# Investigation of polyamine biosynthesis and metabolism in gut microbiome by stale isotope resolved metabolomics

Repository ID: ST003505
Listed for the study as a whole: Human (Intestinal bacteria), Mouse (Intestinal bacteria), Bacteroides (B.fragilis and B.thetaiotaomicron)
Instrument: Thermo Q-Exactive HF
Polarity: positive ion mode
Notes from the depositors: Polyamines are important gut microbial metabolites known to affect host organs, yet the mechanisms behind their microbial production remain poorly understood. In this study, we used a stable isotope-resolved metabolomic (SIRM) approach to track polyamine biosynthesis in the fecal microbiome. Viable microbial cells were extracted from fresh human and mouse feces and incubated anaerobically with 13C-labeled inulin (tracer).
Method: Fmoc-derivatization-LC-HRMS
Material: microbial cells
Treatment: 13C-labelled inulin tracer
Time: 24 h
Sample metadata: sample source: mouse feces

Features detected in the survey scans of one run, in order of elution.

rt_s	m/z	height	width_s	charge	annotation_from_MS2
497	107.0493	1.1e7	17	-
497	99.0807	7.2e6	9	-
501	130.1589	4.9e8	8	-	C8H20N+
503	160.0601	2.5e7	7	-
503	338.1379	4.5e7	7	1	C20H20NO4+
504	116.0707	2.9e7	7	-	C5H10NO2+
504	114.0550	7.0e6	5	1	C5H8NO2+
504	360.1197	9.7e6	7	1
508	99.0807	6.3e6	9	-
511	197.0594	1.5e7	5	1
512	392.1094	5.0e7	13	-
512	131.1624	3.9e7	1	-
512	87.0444	1.2e7	2	-
512	408.0833	6.4e6	14	1
513	116.0424	2.0e7	3	-
516	370.1277	1.1e9	8	1
516	179.0852	6.5e8	8	1
516	115.0390	5.7e8	8	1	C5H7O3+
516	192.0499	2.2e8	8	1	C6H10NO6+
516	387.1541	1.4e8	8	1	C20H23N2O6+
516	148.0601	9.0e7	8	1	C5H10NO4+
516	326.1379	4.3e7	8	1	C19H20NO4+
516	116.0342	4.2e7	7	1
516	178.0774	2.0e7	8	-
516	415.1854	1.9e7	11	1
516	393.1127	1.2e7	12	-
516	739.2479	1.1e7	5	1
516	87.0445	2.3e7	5	1
519	107.0493	9.8e6	5	-
522	195.0801	7.8e6	6	1	C14H11O+
522	99.0808	6.4e6	4	-
523	107.0493	1.0e7	3	-
523	99.0807	6.1e6	2	-
525	107.0493	9.5e6	5	1
525	130.1589	5.2e8	24	-	C8H20N+
526	99.0807	6.2e6	3	-
527	99.0807	6.4e6	2	-
528	372.1254	1.5e7	6	1
528	150.0581	9.3e6	5	1
530	99.0807	6.5e6	5	1
534	99.0807	6.6e6	3	-
534	119.0856	5.8e6	7	1
534	415.2108	5.8e7	7	1
534	432.2373	1.8e7	7	1
535	194.1173	1.1e7	7	1
535	118.0863	1.5e7	3	-
535	116.0707	5.5e6	3	-	C5H10NO2+
536	437.1926	5.4e6	5	1
536	118.0863	1.8e7	3	1
536	340.1536	1.7e7	7	1
536	362.1354	8.2e6	6	1
536	284.3306	8.1e6	8	1	C19H42N+
536	162.0758	7.4e6	7	1
537	116.0707	6.4e6	2	1	C5H10NO2+
537	99.0807	6.2e6	3	-
537	179.0852	8.4e7	7	1
538	107.0493	1.0e7	7	-
538	104.0708	6.1e6	7	-
538	326.1380	1.4e7	7	1	C19H20NO4+
540	99.0807	6.1e6	4	-
542	181.0644	7.0e6	7	1
543	130.1589	5.4e8	19	-	C8H20N+
544	99.0807	5.8e6	2	-
545	107.0493	9.6e6	2	-
546	99.0807	6.5e6	7	-
546	355.1280	1.3e8	8	1
547	360.0833	1.1e7	6	-
547	107.0493	1.0e7	4	-
549	130.1589	5.3e8	2	-
550	130.1589	5.5e8	2	-	C8H20N+
552	130.1589	5.4e8	1	-	C8H20N+
555	130.1589	5.7e8	3	-	C8H20N+
557	107.0493	9.7e6	9	-
557	99.0807	6.2e6	5	-
558	130.1589	5.6e8	1	-
559	225.0905	7.6e6	6	1	C15H13O2+
561	130.1589	5.5e8	2	-	C8H20N+
563	120.0808	1.0e7	4	1
563	166.0860	1.3e7	6	1	C9H12NO2+
565	99.0807	6.3e6	5	-
565	120.0808	6.3e6	3	-
567	371.1958	6.4e6	7	1
567	179.0852	8.8e7	8	1
567	132.1016	3.8e7	7	1	C6H14NO2+
567	354.1692	2.5e7	7	1	C21H24NO4+
567	376.1511	1.8e7	7	1
567	86.0969	6.9e6	4	-
567	130.0864	6.6e6	7	1
567	176.0915	1.1e7	7	1	C7H14NO4+
570	130.1590	5.7e8	11	-	C8H20N+
574	130.1589	5.8e8	3	-	C8H20N+
574	99.0807	6.4e6	4	-
579	130.1589	5.7e8	4	-	C8H20N+
580	99.0807	5.9e6	4	-
584	130.1589	6.0e8	3	-	C8H20N+
587	107.0493	9.1e6	3	-
588	130.1589	6.0e8	1	-	C8H20N+
590	107.0493	8.5e6	3	-
591	130.1589	6.0e8	3	-	C8H20N+
593	130.1589	5.9e8	1	-	C8H20N+
593	107.0493	8.4e6	2	-
594	130.1589	6.0e8	2	-	C8H20N+
597	107.0493	9.1e6	4	-
597	99.0807	5.6e6	7	-
601	130.1589	6.2e8	9	1	C8H20N+
602	107.0493	8.5e6	9	-
602	99.0807	5.7e6	3	-
604	130.1541	6.5e6	9	-
606	130.1589	6.1e8	2	-
609	130.1589	6.3e8	3	-
614	130.1589	6.4e8	3	-
616	131.1623	5.4e7	1	-
617	130.1589	6.3e8	2	-	C8H20N+
620	131.1623	5.6e7	1	1
620	130.1589	6.7e8	8	1	C8H20N+
625	107.0493	7.2e6	6	-
626	130.1589	6.5e8	1	-
629	130.1589	6.7e8	3	-
630	107.0493	6.6e6	2	-
631	130.1589	6.6e8	4	-
631	107.0493	6.3e6	2	-
633	107.0493	6.9e6	9	-
635	130.1589	6.8e8	3	-	C8H20N+
640	130.1589	6.8e8	5	-	C8H20N+
646	130.1589	6.8e8	4	-
646	107.0493	6.4e6	35	-
650	130.1589	6.9e8	3	-
653	130.1589	7.2e8	2	-
656	130.1539	5.4e6	5	-
659	130.1589	7.3e8	3	-	C8H20N+
661	130.1589	7.0e8	2	-	C8H20N+
663	130.1589	7.2e8	2	-	C8H20N+
666	130.1589	7.8e8	2	-
668	130.1589	7.3e8	2	-
669	130.1589	7.4e8	2	-	C8H20N+
673	130.1589	7.5e8	4	-	C8H20N+
673	150.0264	8.8e6	7	1
674	149.0231	1.0e8	8	-
674	279.1585	3.8e7	7	1
674	205.0855	1.6e7	7	1
674	301.1403	6.5e6	10	1
678	130.1589	7.5e8	5	-
684	130.1540	6.2e6	8	-
686	130.1545	7.9e6	10	-
689	130.1589	7.6e8	8	-	C8H20N+
691	130.1589	7.4e8	1	-	C8H20N+
693	130.1589	7.5e8	2	-	C8H20N+
696	130.1590	7.6e8	4	-	C8H20N+
699	130.1589	8.1e8	1	-
702	130.1589	8.0e8	3	-	C8H20N+
704	130.1589	7.7e8	2	-	C8H20N+
711	130.1543	6.3e6	8	-
712	130.1589	8.2e8	7	-	C8H20N+
717	130.1549	6.6e6	3	-
719	130.1589	8.4e8	5	-	C8H20N+
719	88.1125	6.0e6	2	-
722	130.1589	8.4e8	2	1
726	130.1541	6.2e6	10	-
728	130.1548	6.3e6	3	-
730	88.1125	5.5e6	1	-
730	130.1589	8.5e8	11	-	C8H20N+
736	130.1589	8.4e8	3	-
736	88.1125	5.5e6	3	-
738	131.1623	6.7e7	1	-
741	130.1589	8.8e8	6	-
744	130.1549	7.5e6	7	-
748	88.1125	5.5e6	3	-
750	130.1646	7.5e6	2	1
751	130.1544	7.4e6	7	-
751	88.1125	5.7e6	5	-
752	130.1541	6.3e6	5	-
756	130.1589	8.9e8	5	-	C8H20N+
759	88.1125	5.8e6	2	-
761	88.1125	5.5e6	3	-
764	130.1589	1.0e9	3	1	C8H20N+
764	131.1622	8.9e7	2	-
764	102.1279	5.3e6	4	-	C6H16N+
766	130.1589	9.3e8	2	-	C8H20N+
766	88.1125	6.7e6	6	-
769	88.1125	5.6e6	8	-
772	131.1623	7.1e7	1	-
772	130.1633	1.6e7	3	-
772	130.1623	1.2e7	3	-
778	88.1125	5.6e6	3	-
780	88.1125	6.5e6	3	-
783	130.1590	9.7e8	15	-	C8H20N+
785	131.1624	7.8e7	1	-
787	88.1125	5.8e6	6	-
787	131.1620	8.3e7	7	-
787	130.1543	7.5e6	7	-
787	130.1541	6.1e6	6	-
790	130.1589	9.0e8	3	-	C8H20N+
792	131.1622	7.8e7	1	1
793	130.1589	9.2e8	3	-
793	88.1125	5.9e6	5	-
796	88.1125	6.0e6	5	-
796	130.1589	9.4e8	2	-	C8H20N+
797	131.1622	7.9e7	4	-
800	130.1589	9.0e8	1	-	C8H20N+
801	88.1125	5.7e6	2	-
802	131.1623	7.3e7	2	-
807	88.1125	6.5e6	7	-
808	130.1540	6.1e6	6	-
810	130.1589	8.8e8	2	-	C8H20N+
813	130.1590	9.0e8	1	-
815	130.1589	9.3e8	2	-
816	88.1125	6.2e6	5	-
817	130.1537	7.3e6	1	-
819	131.1623	7.5e7	1	-
822	88.1125	6.1e6	7	-
823	130.1589	9.5e8	4	1	C8H20N+
825	130.1544	1.2e7	12	-
827	130.1590	9.7e8	4	-	C8H20N+
827	88.1125	5.8e6	3	-
829	131.1623	7.7e7	1	1
829	88.1125	6.2e6	5	-
831	130.1590	1.0e9	4	1	C8H20N+
838	130.1590	9.5e8	10	-	C8H20N+
839	88.1125	6.0e6	7	1
844	130.1589	9.3e8	3	1	C8H20N+
846	88.1125	6.1e6	6	-
849	130.1589	9.0e8	7	1
851	88.1125	5.6e6	3	-
853	88.1125	6.0e6	4	-
853	130.1641	6.0e6	8	-
857	338.3409	9.1e6	18	1
858	130.1642	6.5e6	7	1
862	130.1590	9.2e8	9	-	C8H20N+
863	88.1125	6.2e6	3	-
866	130.1590	9.8e8	5	-	C8H20N+
870	131.1623	7.5e7	2	-
872	88.1125	5.6e6	3	-
873	130.1589	9.3e8	4	-	C8H20N+
875	131.1621	7.7e7	3	-
875	124.0869	5.9e6	1	-	C6H10N3+
876	88.1125	5.6e6	2	-
877	88.1125	5.8e6	1	-
877	130.1590	9.7e8	8	-	C8H20N+
883	130.1541	7.5e6	4	-
883	88.1125	6.2e6	3	-
886	130.1621	2.0e7	3	1
886	130.1633	1.7e7	2	1
888	131.1624	7.4e7	1	-
890	130.1590	9.0e8	4	-	C8H20N+
892	130.1542	8.5e6	12	-
892	88.1125	5.8e6	3	-
892	131.1621	8.9e7	10	-
893	130.1554	1.4e7	3	-
894	130.1640	9.3e6	9	-
894	88.1125	5.8e6	3	-
895	88.1125	5.8e6	2	-
897	88.1125	5.6e6	3	-
897	130.1552	1.6e7	2	-
897	130.1543	7.6e6	4	-
902	88.1125	6.2e6	7	-
902	130.1589	9.4e8	2	1	C8H20N+
902	131.1621	8.4e7	5	-
904	130.1590	9.5e8	3	-	C8H20N+
907	130.1550	1.8e7	2	1
907	131.1621	9.0e7	10	-
908	88.1125	5.9e6	3	-
911	130.1589	1.0e9	4	-	C8H20N+
911	88.1125	6.2e6	5	-
913	128.1434	6.3e6	1	-	C8H18N+
913	131.1623	1.0e8	1	-
913	130.1547	1.2e7	2	1
913	88.1125	8.7e6	1	1
913	102.1279	5.8e6	2	-	C6H16N+
914	130.1619	1.7e7	2	1
914	130.1646	8.7e6	2	1
915	88.1125	6.2e6	4	-
916	124.0869	8.5e7	1	-	C6H10N3+
916	131.1622	6.9e7	1	-
920	131.1622	7.8e7	1	-
921	130.1589	9.8e8	5	-	C8H20N+
924	124.0869	2.3e7	1	-	C6H10N3+
926	131.1623	8.0e7	1	-
927	88.1125	6.2e6	5	-
927	130.1542	6.9e6	4	-
929	130.1589	1.1e9	4	1
929	284.3306	1.9e7	2	-
930	131.1623	8.2e7	1	-
933	130.1589	1.1e9	4	1	C8H20N+
933	88.1125	6.2e6	1	-
933	124.0869	5.6e6	1	-	C6H10N3+
933	102.1280	5.4e6	3	-	C6H16N+
934	88.1125	6.1e6	2	-
938	131.1622	9.0e7	1	-
941	131.1622	7.9e7	1	-
942	130.1589	9.0e8	3	-
942	88.1125	5.9e6	1	-
944	130.1590	1.0e9	4	1
944	88.1125	6.1e6	2	-
946	131.1623	8.9e7	1	-
947	88.1125	6.7e6	4	-
948	130.1590	1.0e9	3	1
952	130.1590	1.0e9	1	1
954	130.1590	1.0e9	3	-
956	88.1125	6.2e6	2	-
956	130.1590	1.1e9	2	-	C8H20N+
956	88.1125	6.7e6	2	-
958	124.0869	1.1e7	1	-	C6H10N3+
958	88.1125	7.4e6	1	-
959	130.1590	1.2e9	4	1	C8H20N+
961	131.1622	9.7e7	2	-
962	124.0869	6.7e6	1	-	C6H10N3+
963	130.1590	1.2e9	2	1	C8H20N+
964	130.1550	2.2e7	3	1
965	88.1125	7.3e6	7	-
967	130.1590	1.3e9	3	1	C8H20N+
968	130.1589	1.4e9	1	1	C8H20N+
970	130.1590	1.6e9	2	1	C8H20N+
970	88.1125	1.0e7	6	-
970	131.1621	1.4e8	5	-
971	88.1126	7.1e6	2	-
973	130.1590	1.4e9	5	1	C8H20N+
975	88.1125	9.6e6	3	-
976	131.1623	1.3e8	1	1
978	130.1630	7.8e6	5	-
979	88.1125	8.4e6	7	-
980	130.1543	1.1e7	8	-
980	130.1640	2.0e7	13	1
980	130.1646	1.4e7	1	1
983	130.1543	9.5e6	13	-
985	99.5125	6.3e6	4	-
986	131.1624	1.0e8	1	-
986	88.1125	8.0e6	6	-
987	130.1590	1.2e9	20	-	C8H20N+
990	100.5102	7.7e6	5	-
991	111.0204	8.0e6	4	-
991	108.5177	6.8e6	5	-
992	115.9642	1.1e7	8	-
992	102.1280	5.5e6	5	-
992	100.5102	9.6e6	3	-
993	99.5125	2.2e7	12	-
993	107.0493	7.8e6	8	-
994	139.9876	5.4e6	9	-
996	130.1641	6.7e6	6	-
997	107.0494	9.2e6	5	-
999	107.0494	9.6e6	1	-
1000	99.0808	6.1e6	10	-
1001	130.1543	5.7e6	10	-
1004	131.1623	5.5e7	1	-
1004	107.0494	1.0e7	7	-
1004	99.0807	6.6e6	5	-
1006	131.1623	4.9e7	1	-
1007	130.1590	5.7e8	10	-	C8H20N+
1009	131.1623	4.8e7	2	-
1013	99.0807	6.2e6	2	-
1014	131.1621	4.2e7	3	-
1015	107.0493	1.1e7	15	-
1015	99.0807	6.4e6	2	-
1017	130.1590	4.6e8	2	-	C8H20N+
1019	149.0231	1.0e7	212	1
1019	130.1589	4.4e8	7	-	C8H20N+
1020	158.0026	5.6e6	13	-
1020	99.0807	6.2e6	2	-
1020	101.0600	5.3e6	5	-
1021	131.1621	3.8e7	2	-
1023	107.0493	1.0e7	3	-
1023	99.0807	6.7e6	1	-
1024	131.1621	3.4e7	3	-
1024	158.0026	6.9e6	4	-
1025	107.0493	1.0e7	2	-
1026	131.1621	3.3e7	5	-
1027	131.1623	2.9e7	2	-
1028	107.0493	1.1e7	4	-
1030	99.0807	6.3e6	6	-
1030	131.1621	3.0e7	3	-
1030	158.0026	6.5e6	8	-
1031	107.0493	1.0e7	7	-
1033	131.1622	2.7e7	1	-
1035	131.1621	2.8e7	2	-
1035	131.1623	2.6e7	1	-
1036	99.0807	6.2e6	2	-
1037	131.1623	2.4e7	2	-
1037	99.0807	6.5e6	3	-
1038	130.1590	3.0e8	56	-	C8H20N+
1038	158.0026	6.3e6	163	-
1041	99.0807	6.5e6	2	-
1043	99.0807	6.3e6	2	-
1045	99.0807	6.3e6	5	-
1049	113.9638	5.8e6	3	-
1049	98.5123	5.8e6	2	-
1050	99.0807	6.4e6	3	-
1051	131.1624	2.0e7	1	-
1054	99.0807	6.4e6	2	-
1055	131.1624	2.0e7	1	-
1055	107.0494	1.1e7	2	-
1055	113.9638	6.4e6	5	-
1060	98.5124	6.6e6	8	-
1062	99.0808	6.5e6	8	-
1063	113.9638	7.4e6	8	-
1063	98.5123	6.2e6	2	-
1066	107.0493	1.2e7	38	-
1067	131.1624	1.8e7	1	-
1069	113.9638	7.3e6	8	-
1069	98.5123	7.1e6	7	-
1071	131.1623	1.8e7	2	-
1072	98.5124	6.2e6	3	-
